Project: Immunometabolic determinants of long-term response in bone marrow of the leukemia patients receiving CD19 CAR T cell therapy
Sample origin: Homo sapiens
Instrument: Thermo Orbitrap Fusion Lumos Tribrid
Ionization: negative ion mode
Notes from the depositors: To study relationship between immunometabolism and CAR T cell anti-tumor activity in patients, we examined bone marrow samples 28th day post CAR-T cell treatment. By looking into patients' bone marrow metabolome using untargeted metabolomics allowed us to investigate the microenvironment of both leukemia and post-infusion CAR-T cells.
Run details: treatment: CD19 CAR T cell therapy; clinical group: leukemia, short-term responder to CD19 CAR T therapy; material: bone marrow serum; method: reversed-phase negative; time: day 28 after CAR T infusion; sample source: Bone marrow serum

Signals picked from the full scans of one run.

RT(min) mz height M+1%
10.89 344.9793 3.0e5 -
10.90 599.0146 2.8e5 -
10.91 547.0023 3.2e5 -
10.91 185.0031 2.9e5 -
10.91 306.9825 2.5e5 -
10.92 599.0356 3.7e5 -
10.92 449.0434 3.4e5 -
10.92 533.3843 3.0e5 -
10.93 443.0337 3.5e5 -
10.93 492.9935 3.4e5 -
10.93 575.0349 2.9e5 -
10.93 253.0103 3.6e5 -
10.93 550.9956 2.8e5 -
10.94 366.9831 3.5e5 -
10.95 433.3327 5.3e5 -
10.95 437.3278 4.9e5 -
10.95 173.0030 4.2e5 -
10.95 551.0155 3.8e5 -
10.95 587.0359 3.1e5 -
10.95 200.9980 3.1e5 -
10.96 591.4636 1.1e6 39
10.97 128.9968 3.7e5 -
10.97 142.9926 3.1e5 -
10.98 188.9979 4.5e5 -
10.98 495.0459 3.7e5 -
10.98 285.0164 3.4e5 -
10.98 344.9793 2.7e5 -
10.99 510.2533 7.5e5 -
10.99 480.3099 5.5e5 -
10.99 369.1932 4.7e5 -
10.99 205.0092 4.5e5 -
10.99 583.0020 4.1e5 -
10.99 541.0507 3.9e5 -
10.99 559.4731 3.9e5 -
10.99 514.9960 3.7e5 -
10.99 548.9995 3.6e5 -
10.99 497.0613 3.5e5 -
10.99 475.0402 3.4e5 -
10.99 524.9994 3.4e5 -
10.99 378.9831 3.2e5 -
10.99 675.0462 2.9e5 -
11.00 461.0435 6.5e5 -
11.00 523.0404 4.4e5 -
11.00 154.9926 4.3e5 -
11.00 609.0389 4.3e5 -
11.00 422.9904 3.6e5 -
11.01 424.9871 4.3e5 -
11.01 625.0501 4.3e5 -
11.02 399.3271 9.7e5 -
11.02 429.0368 8.4e5 -
11.02 525.0560 4.6e5 -
11.02 190.9936 3.7e5 -
11.02 553.0317 3.5e5 -
11.02 317.0231 3.3e5 -
11.02 531.0471 3.2e5 -
11.03 395.3168 8.3e5 -
11.03 493.0496 5.6e5 107
11.03 571.0412 5.2e5 -
11.03 545.0435 4.3e5 -
11.03 259.0822 4.2e5 -
11.03 627.0294 4.2e5 -
11.03 515.0338 4.1e5 -
11.03 423.0275 4.1e5 -
11.03 210.9996 3.9e5 -
11.03 329.1608 3.7e5 -
11.03 597.0556 3.7e5 -
11.03 557.0059 3.7e5 -
11.03 402.9842 3.7e5 -
11.03 609.0180 3.7e5 -
11.03 503.0344 3.6e5 -
11.03 427.0405 3.6e5 -
11.03 116.9957 3.6e5 -
11.03 311.1688 3.3e5 -
11.04 453.3590 1.3e6 -
11.04 134.8946 1.1e6 -
11.04 252.9907 7.0e5 -
11.04 427.2164 5.0e5 -
11.04 273.0979 4.6e5 -
11.04 265.0102 4.6e5 -
11.04 521.0437 4.4e5 -
11.04 410.9900 4.3e5 -
11.04 617.0256 4.2e5 -
11.04 375.0261 4.0e5 -
11.04 204.9894 3.8e5 -
11.04 192.9894 3.8e5 -
11.04 468.3779 3.4e5 -
11.04 407.0334 3.3e5 -
11.05 159.0663 5.2e5 -
11.05 448.9867 4.0e5 -
11.06 134.8652 4.3e5 -
11.07 132.8678 8.4e5 -
11.07 157.0507 7.2e5 -
11.07 273.1343 5.7e5 -
11.07 187.0612 5.1e5 -
11.07 229.1081 4.8e5 -
11.07 479.3745 4.5e5 -
11.08 459.3484 9.8e5 -
11.08 419.3172 9.2e5 -
11.08 215.0924 8.4e5 -
11.09 489.3586 1.2e6 -
